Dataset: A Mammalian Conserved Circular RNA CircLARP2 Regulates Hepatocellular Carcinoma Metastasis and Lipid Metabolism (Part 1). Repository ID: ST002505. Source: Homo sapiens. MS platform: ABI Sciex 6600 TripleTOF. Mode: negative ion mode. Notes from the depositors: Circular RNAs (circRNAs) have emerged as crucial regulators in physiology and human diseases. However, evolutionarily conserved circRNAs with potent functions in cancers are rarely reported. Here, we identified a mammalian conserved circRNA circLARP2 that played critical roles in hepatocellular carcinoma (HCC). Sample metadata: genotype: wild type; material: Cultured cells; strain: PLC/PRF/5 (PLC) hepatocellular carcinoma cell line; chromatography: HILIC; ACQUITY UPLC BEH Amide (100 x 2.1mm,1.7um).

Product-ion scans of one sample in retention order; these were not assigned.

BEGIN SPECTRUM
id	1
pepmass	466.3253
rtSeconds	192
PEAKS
269.2578 | 100
377.2429 | 75
407.3304 | 75
78.9569 | 25
134.0438 | 25
144.8673 | 25
145.0906 | 25
153.0642 | 25
168.0389 | 25
195.9756 | 25
196.0346 | 25
214.0523 | 25
241.2078 | 25
270.2524 | 25
294.1371 | 25
310.1286 | 25
377.2592 | 25
395.2664 | 25
421.1228 | 25
430.3161 | 25
END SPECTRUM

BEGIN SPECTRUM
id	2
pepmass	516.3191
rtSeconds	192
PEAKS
303.2313 | 100
466.3354 | 61
500.2792 | 38
195.9736 | 16
197.9693 | 16
259.2445 | 16
142.9692 | 11
193.9723 | 11
193.9841 | 11
196.0405 | 11
354.9839 | 11
467.3343 | 11
500.2509 | 11
92.9264 | 5
205.1949 | 5
246.9748 | 5
301.9700 | 5
301.9920 | 5
303.9707 | 5
304.2182 | 5
319.2664 | 5
500.2950 | 5
END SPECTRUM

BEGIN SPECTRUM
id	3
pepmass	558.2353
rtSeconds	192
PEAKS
500.2824 | 100
466.3324 | 63
303.2264 | 54
558.2374 | 44
196.0385 | 22
466.2929 | 22
501.2823 | 22
259.2264 | 11
259.2467 | 11
283.2531 | 11
374.1136 | 11
467.3251 | 11
471.2976 | 11
END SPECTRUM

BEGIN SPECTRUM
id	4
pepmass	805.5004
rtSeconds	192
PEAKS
805.4997 | 100
719.4712 | 11
303.2386 | 9
500.2729 | 7
152.9929 | 4
466.3384 | 4
481.2298 | 4
747.4591 | 4
747.5014 | 4
136.9650 | 2
255.2285 | 2
283.2578 | 2
419.2333 | 2
419.2448 | 2
463.2243 | 2
718.4200 | 2
END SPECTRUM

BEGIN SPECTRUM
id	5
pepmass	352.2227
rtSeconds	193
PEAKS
95.9371 | 100
57.9748 | 33
95.9468 | 33
308.2261 | 33
END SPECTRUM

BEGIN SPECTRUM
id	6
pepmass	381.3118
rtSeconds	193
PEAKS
381.3066 | 100
81.0368 | 20
140.9735 | 20
145.0923 | 20
235.0219 | 20
327.9184 | 20
353.0407 | 20
END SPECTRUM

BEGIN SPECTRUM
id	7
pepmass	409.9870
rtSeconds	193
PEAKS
145.0974 | 100
140.9735 | 75
142.9726 | 75
195.9756 | 50
291.1996 | 50
374.2142 | 50
89.9677 | 25
125.9447 | 25
146.0994 | 25
193.9763 | 25
197.9753 | 25
223.9518 | 25
239.2064 | 25
308.2286 | 25
352.2069 | 25
352.2385 | 25
356.9802 | 25
408.0511 | 25
END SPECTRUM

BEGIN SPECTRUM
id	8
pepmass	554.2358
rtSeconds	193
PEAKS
480.3117 | 100
301.2087 | 42
478.2875 | 42
283.2578 | 28
410.3448 | 28
478.2752 | 28
196.0405 | 14
281.2466 | 14
286.7568 | 14
498.2447 | 14
END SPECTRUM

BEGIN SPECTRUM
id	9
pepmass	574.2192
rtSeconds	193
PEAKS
255.9811 | 100
480.3117 | 100
538.2446 | 100
253.9841 | 67
301.2233 | 67
303.2362 | 67
536.2416 | 67
197.9555 | 33
199.9573 | 33
264.7850 | 33
271.9923 | 33
281.2371 | 33
281.2513 | 33
303.2142 | 33
478.2937 | 33
478.3121 | 33
500.2667 | 33
554.3864 | 33
574.2194 | 33
END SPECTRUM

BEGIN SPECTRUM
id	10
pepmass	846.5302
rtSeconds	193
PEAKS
832.5095 | 100
745.4781 | 67
846.5187 | 37
833.4950 | 24
417.2304 | 22
759.5085 | 10
833.5477 | 10
152.9981 | 7
745.4283 | 7
281.2442 | 5
435.2415 | 5
746.4760 | 5
790.5234 | 5
END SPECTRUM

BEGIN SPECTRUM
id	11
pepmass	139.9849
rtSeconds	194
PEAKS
95.9357 | 100
END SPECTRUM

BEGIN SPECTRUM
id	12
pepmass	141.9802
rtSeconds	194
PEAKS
97.9334 | 100
95.9357 | 67
141.9796 | 13
END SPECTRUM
